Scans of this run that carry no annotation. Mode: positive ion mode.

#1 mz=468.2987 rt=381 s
```text
(468.2988,1000)
(466.2910,38)
(465.7936,128)
(465.2901,102)
(457.3074,27)
(283.1724,40)
(221.1389,41)
(199.1262,23)
(177.1130,101)
(166.0900,28)
(146.0932,35)
(133.0870,142)
(102.0667,46)
(89.0594,123)
```

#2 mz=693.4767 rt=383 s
```text
(693.4761,1000)
```

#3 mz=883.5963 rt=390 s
```text
(883.5977,1000)
(882.0717,11)
(881.5895,24)
(881.5327,13)
(880.6454,21)
(880.5248,16)
(879.6395,41)
(879.5249,12)
(872.0371,13)
(849.0720,9)
(681.4003,11)
(515.3157,11)
(419.2397,11)
(125.0579,11)
```

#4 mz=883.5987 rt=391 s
```text
(883.5970,1000)
(881.6526,14)
(881.5586,26)
(881.4715,7)
(880.6455,19)
(880.5596,19)
(879.6503,26)
(879.5388,6)
(574.3747,7)
(566.2614,7)
(372.3120,7)
(247.2122,7)
(245.1393,9)
(215.1328,6)
```

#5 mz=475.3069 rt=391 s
```text
(475.3067,344)
(473.3446,1000)
(133.0866,52)
(89.0606,56)
```

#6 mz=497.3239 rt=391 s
```text
(497.3228,1000)
(495.3874,57)
(495.3271,43)
(494.8175,80)
(494.3146,69)
(395.2258,25)
(184.0761,23)
(177.1122,73)
(133.0871,153)
(127.1507,23)
(102.0677,55)
(99.1146,23)
(89.0604,177)
(85.0998,63)
```

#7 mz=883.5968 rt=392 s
```text
(883.5969,1000)
(881.5438,26)
(881.4798,9)
(880.6801,8)
(880.5809,13)
(880.5258,12)
(879.6342,11)
(879.5510,10)
(661.3958,6)
(585.3202,7)
(429.3158,6)
(321.2440,7)
(117.0680,6)
(89.0605,7)
```

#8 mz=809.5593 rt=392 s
```text
(809.5584,1000)
(807.5321,41)
(807.4438,15)
(807.0190,9)
(806.5217,61)
(806.0154,18)
(805.5971,17)
(805.5341,40)
(805.4949,45)
(507.2932,8)
(321.2377,9)
(255.1171,8)
(209.1188,10)
(89.0565,10)
```

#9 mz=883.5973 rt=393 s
```text
(883.5971,1000)
(881.6132,7)
(881.5568,11)
(881.5052,10)
(880.6373,8)
(880.5302,8)
(879.6334,23)
(879.5624,11)
(879.5211,6)
(879.0327,6)
(820.4429,7)
(325.2464,7)
(239.1641,7)
(184.0725,6)
```

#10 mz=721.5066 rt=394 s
```text
(721.5062,1000)
(719.4943,33)
(719.4347,50)
(718.4775,72)
(718.4272,20)
(717.4758,25)
(707.4231,9)
(703.4365,10)
(325.2744,12)
(307.2618,10)
(184.0744,33)
(177.1161,15)
(133.0846,11)
(125.0952,8)
```

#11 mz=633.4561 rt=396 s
```text
(633.4547,1000)
(631.4377,58)
(630.5050,9)
(630.4254,31)
(629.9020,9)
(613.3484,8)
(437.2478,10)
(283.2639,9)
(243.1586,6)
(184.0699,9)
(177.1132,18)
(133.0847,18)
(109.1015,6)
(89.0612,26)
```

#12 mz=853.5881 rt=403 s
```text
(853.5859,1000)
(851.6337,7)
(851.5715,6)
(851.5228,9)
(851.4820,7)
(850.9341,8)
(850.5479,10)
(850.0332,6)
(849.6241,21)
(849.5536,12)
(849.5120,11)
(303.1445,6)
(227.1306,6)
(125.0949,8)
```

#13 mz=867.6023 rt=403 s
```text
(867.6019,1000)
(866.0151,14)
(865.6649,9)
(865.6018,13)
(865.5388,15)
(865.0521,9)
(864.5319,10)
(864.0374,28)
(863.6415,28)
(863.5612,18)
(551.3094,7)
(437.2589,8)
(218.0935,7)
(177.1105,7)
```

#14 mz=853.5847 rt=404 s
```text
(853.5861,1000)
(851.6322,7)
(851.5284,20)
(851.4642,7)
(850.6279,11)
(850.5444,5)
(850.5004,10)
(850.0336,6)
(849.6404,14)
(849.5364,9)
(307.2663,6)
(184.0723,6)
(89.0574,10)
```

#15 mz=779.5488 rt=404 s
```text
(779.5486,1000)
(777.5200,28)
(777.4102,10)
(776.9954,22)
(776.5886,9)
(776.5407,15)
(776.4915,39)
(776.4460,10)
(775.9951,94)
(775.4953,74)
(775.4451,13)
(245.1041,9)
(177.1032,9)
(89.0603,10)
```

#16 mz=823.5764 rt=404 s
```text
(823.5759,1000)
(821.6067,9)
(821.5438,22)
(821.0081,8)
(820.6165,13)
(820.5022,19)
(820.0175,26)
(819.6100,12)
(819.5110,21)
(813.5016,8)
(184.0794,8)
(169.1254,8)
(89.0594,8)
(85.1003,9)
```

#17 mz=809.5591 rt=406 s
```text
(809.5593,1000)
(807.4963,12)
(806.5438,9)
(806.5088,8)
(805.6016,18)
(805.5161,14)
(184.0723,5)
(133.0874,6)
```

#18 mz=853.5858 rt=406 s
```text
(853.5844,1000)
(851.5685,13)
(851.5319,11)
(850.6378,8)
(850.5531,8)
(850.5101,7)
(849.6332,7)
(849.5640,5)
(656.3481,6)
(303.7037,5)
(89.0618,11)
```

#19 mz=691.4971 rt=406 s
```text
(691.4971,1000)
(689.9442,8)
(689.4729,25)
(688.9462,30)
(688.4395,93)
(687.9421,167)
(687.4434,41)
(416.2344,10)
(315.2928,7)
(221.1350,11)
(177.1168,10)
(133.0853,21)
(89.0600,14)
(87.0449,7)
```

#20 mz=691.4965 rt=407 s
```text
(691.4962,1000)
(689.4595,28)
(688.9393,41)
(688.4438,118)
(687.9424,155)
(687.4420,36)
(315.2953,7)
(283.2645,8)
(221.1395,7)
(199.1270,8)
(177.1140,9)
(133.0850,27)
(89.0595,28)
(85.1021,8)
```

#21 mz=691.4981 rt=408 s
```text
(691.4956,1000)
(689.9108,7)
(689.4786,20)
(689.4315,12)
(688.9446,42)
(688.4434,94)
(688.3329,7)
(687.9421,162)
(687.8812,7)
(687.4398,21)
(177.1133,14)
(133.0857,11)
(89.0605,23)
```

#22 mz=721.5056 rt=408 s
```text
(721.5074,1000)
(719.4875,17)
(719.4605,14)
(719.4148,18)
(718.5517,7)
(718.4231,10)
(215.1270,9)
(184.0727,6)
(133.0875,8)
```

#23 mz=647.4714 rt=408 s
```text
(647.4703,1000)
(645.4565,27)
(645.4148,33)
(644.9122,33)
(644.5214,9)
(644.4122,110)
(643.9147,182)
(643.4165,20)
(283.2599,12)
(221.1363,10)
(199.1281,7)
(177.1128,12)
(133.0876,27)
(89.0601,19)
```

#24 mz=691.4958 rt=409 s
```text
(691.4967,1000)
(689.4836,15)
(688.9484,43)
(688.5511,8)
(688.4442,75)
(687.9398,115)
(687.4423,41)
(427.2765,5)
(283.2639,12)
(227.2359,5)
(177.1119,6)
(133.0849,12)
(89.0580,6)
(85.1013,7)
```

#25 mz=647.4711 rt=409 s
```text
(647.4706,1000)
(645.4634,15)
(645.3959,16)
(644.9191,35)
(644.4158,126)
(643.9152,161)
(643.4203,21)
(276.1671,10)
(221.1425,8)
(184.0754,42)
(177.1139,26)
(133.0844,26)
(102.0671,8)
(89.0593,15)
```

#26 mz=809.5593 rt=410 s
```text
(809.5599,1000)
(807.4905,6)
(806.6143,7)
(805.6124,10)
(805.5242,8)
(355.2779,6)
```

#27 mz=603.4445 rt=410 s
```text
(603.4427,1000)
(601.4214,34)
(600.8887,40)
(600.3903,161)
(599.8891,190)
(599.3932,13)
(445.3702,12)
(283.2628,19)
(210.1186,14)
(206.1381,8)
(177.1096,20)
(147.1039,8)
(133.0872,31)
(89.0583,28)
```

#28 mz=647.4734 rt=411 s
```text
(647.4700,1000)
(645.4524,21)
(645.4119,15)
(644.9167,48)
(644.4188,98)
(643.9136,162)
(643.4165,17)
(283.2613,24)
(265.1675,9)
(184.0772,11)
(177.1142,18)
(133.0855,24)
(89.0611,35)
(85.1034,10)
```

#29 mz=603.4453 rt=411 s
```text
(603.4445,1000)
(601.4100,20)
(600.8934,61)
(600.3920,140)
(599.8918,192)
(283.2637,22)
(210.1150,8)
(177.1126,19)
(134.0888,8)
(133.0867,25)
(89.0594,33)
```

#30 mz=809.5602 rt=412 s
```text
(809.5597,1000)
(807.5272,6)
(805.6002,11)
(805.5319,6)
```

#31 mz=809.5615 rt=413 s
```text
(809.5599,1000)
(807.5497,8)
(807.5067,7)
(806.5219,6)
(806.0285,5)
(805.6064,12)
(184.0697,5)
```

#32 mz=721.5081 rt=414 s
```text
(721.5084,1000)
(719.4874,10)
(719.4385,16)
(717.9675,8)
(184.0697,5)
```

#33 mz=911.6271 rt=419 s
```text
(911.6266,1000)
(909.5991,25)
(908.5964,39)
(907.6755,23)
(907.5908,47)
(309.2008,5)
(283.2484,5)
```

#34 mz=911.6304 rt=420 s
```text
(911.6298,1000)
(909.5977,16)
(909.5374,6)
(908.6716,10)
(908.5994,43)
(907.6788,16)
(907.5927,65)
```

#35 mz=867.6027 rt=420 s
```text
(867.6020,1000)
(865.6448,5)
(865.5771,17)
(864.6541,7)
(864.5729,18)
(863.6533,14)
(863.5650,37)
(607.4899,5)
(283.2633,8)
```

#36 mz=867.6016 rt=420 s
```text
(867.6013,1000)
(865.5533,10)
(864.5759,35)
(863.6492,12)
(863.5674,36)
(89.0597,9)
```

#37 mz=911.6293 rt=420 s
```text
(911.6279,1000)
(909.6013,14)
(909.5020,7)
(908.6058,42)
(907.6736,25)
(907.5964,67)
```

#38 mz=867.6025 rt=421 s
```text
(867.6011,1000)
(865.5631,20)
(864.6473,12)
(864.5676,23)
(863.6498,23)
(863.5616,27)
```

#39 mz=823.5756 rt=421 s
```text
(823.5748,1000)
(821.5581,20)
(820.6263,11)
(820.5508,28)
(819.6196,14)
(819.5432,21)
(272.2733,5)
```

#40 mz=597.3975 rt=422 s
```text
(595.3652,48)
(594.8650,73)
(594.3635,85)
(310.2829,175)
(309.2802,1000)
(265.2552,60)
(221.1381,70)
(177.1121,182)
(133.0850,272)
(89.0599,179)
```

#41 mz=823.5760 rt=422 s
```text
(823.5757,1000)
(821.5509,13)
(821.4984,6)
(820.6302,8)
(820.5480,25)
(819.6310,7)
(819.5437,19)
(177.1106,5)
(89.0578,5)
```

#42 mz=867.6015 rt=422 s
```text
(867.6017,1000)
(865.5823,14)
(864.6498,6)
(864.5762,38)
(863.6465,19)
(863.5690,49)
```

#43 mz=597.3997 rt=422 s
```text
(594.8671,78)
(594.3635,154)
(311.2820,42)
(310.2793,144)
(309.2792,1000)
(221.1362,57)
(177.1121,149)
(133.0871,189)
(117.0876,45)
(89.0604,214)
(85.1018,50)
```

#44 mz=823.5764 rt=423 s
```text
(823.5762,1000)
(821.5488,12)
(820.6005,9)
(820.5419,28)
(819.6245,17)
(819.5452,32)
(184.0728,6)
```

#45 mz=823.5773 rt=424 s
```text
(823.5758,1000)
(821.5614,12)
(820.6218,9)
(820.5560,27)
(819.6295,13)
(819.5460,39)
```

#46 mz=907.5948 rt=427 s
```text
(907.5968,1000)
(905.5773,15)
(904.6451,13)
(904.5775,9)
(903.6434,11)
(625.3362,14)
(621.4042,7)
(310.2819,18)
(309.2720,13)
(227.1324,8)
(183.2135,10)
(177.1153,7)
(133.0842,8)
(89.0601,17)
```

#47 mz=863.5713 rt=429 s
```text
(863.5704,1000)
(861.5248,12)
(859.6185,11)
(801.5892,18)
(581.3078,12)
(317.1536,9)
(309.2804,14)
(307.2662,9)
(184.0732,8)
(183.2091,9)
(147.1027,9)
(133.0864,18)
(89.0601,11)
(85.1025,10)
```

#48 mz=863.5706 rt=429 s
```text
(863.5705,1000)
(861.5576,18)
(859.6241,16)
(859.5683,8)
(801.5950,9)
(582.3275,7)
(581.3130,10)
(377.2227,6)
(310.2852,10)
(309.2780,15)
(177.1145,10)
(143.1063,6)
(133.0872,9)
(89.0594,13)
```

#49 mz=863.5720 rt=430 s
```text
(863.5714,1000)
(861.5325,10)
(860.6242,7)
(801.5845,9)
(581.3100,12)
(315.2928,7)
(311.2912,8)
(310.2787,10)
(285.2799,7)
(177.1122,8)
(133.0856,11)
(99.1157,6)
(89.0592,16)
(85.1033,6)
```

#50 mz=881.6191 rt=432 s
```text
(881.6174,1000)
(879.5845,18)
(878.6840,8)
(878.5504,24)
(878.5002,6)
(877.6727,11)
(877.5536,28)
(467.3733,6)
(453.2834,6)
(369.3009,6)
(310.2803,7)
(309.2812,31)
(133.0863,12)
(89.0610,6)
```

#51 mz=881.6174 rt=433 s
```text
(881.6162,1000)
(880.0505,6)
(879.5424,15)
(878.6664,7)
(878.5459,22)
(877.6629,15)
(877.5400,11)
(467.3773,6)
(310.2798,7)
(309.2747,27)
(183.1998,5)
(133.0843,11)
```

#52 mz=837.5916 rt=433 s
```text
(837.5903,1000)
(835.5466,26)
(835.4831,7)
(834.9992,6)
(834.5192,31)
(833.6354,11)
(833.5203,40)
(833.4679,14)
(491.2975,6)
(310.2802,8)
(309.2798,50)
(227.1950,7)
(131.0687,7)
(89.0595,8)
```

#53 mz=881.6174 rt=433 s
```text
(881.6165,1000)
(879.6016,16)
(879.5493,13)
(878.6641,8)
(878.5403,15)
(878.4898,5)
(877.6704,9)
(877.6335,5)
(877.5525,14)
(309.2797,15)
(177.1120,6)
(133.0851,5)
(89.0596,9)
```

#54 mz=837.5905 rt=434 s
```text
(837.5913,1000)
(835.5430,18)
(835.4744,8)
(835.0378,6)
(834.9703,7)
(834.6298,8)
(834.5321,12)
(833.6222,11)
(833.5176,21)
(651.5444,6)
(309.2769,29)
(184.0701,5)
(133.0865,9)
(89.0630,14)
```

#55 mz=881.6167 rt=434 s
```text
(881.6161,1000)
(879.5862,17)
(879.5138,8)
(879.0426,5)
(878.5240,13)
(877.6734,12)
(877.5493,9)
(877.4969,10)
(309.2813,9)
(133.0855,7)
```

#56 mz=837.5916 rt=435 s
```text
(837.5895,1000)
(835.8180,5)
(835.5388,17)
(834.6299,7)
(834.5425,11)
(834.4908,7)
(834.0392,8)
(833.6414,10)
(833.5197,14)
(215.1331,6)
(184.0695,12)
(133.0834,8)
(89.0597,7)
```

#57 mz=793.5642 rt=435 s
```text
(793.5639,1000)
(791.9738,5)
(791.5385,18)
(791.4789,15)
(791.0084,6)
(790.6110,9)
(790.4945,27)
(790.0052,7)
(789.6105,11)
(789.5012,17)
(309.2774,20)
(283.2632,7)
(89.0614,13)
```

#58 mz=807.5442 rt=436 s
```text
(807.5450,1000)
(805.5159,11)
(805.0087,21)
(804.5876,7)
(804.5081,17)
(803.5889,14)
(803.5054,8)
(551.3014,7)
(309.2806,6)
(284.2678,9)
(283.2624,11)
(184.0743,16)
(177.1105,6)
```

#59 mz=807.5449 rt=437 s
```text
(807.5446,1000)
(806.0190,8)
(805.5734,8)
(805.5145,25)
(805.0198,28)
(804.5956,10)
(804.5131,37)
(803.5908,12)
(284.2664,8)
(283.2607,16)
(184.0744,16)
(133.0863,7)
```

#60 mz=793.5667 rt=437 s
```text
(793.5646,1000)
(791.5309,17)
(791.4886,13)
(790.5254,8)
(790.4637,6)
(790.0198,6)
(789.6162,18)
(789.5071,10)
(789.4433,6)
(323.2560,5)
(309.2801,9)
(283.2661,12)
(177.1105,6)
```
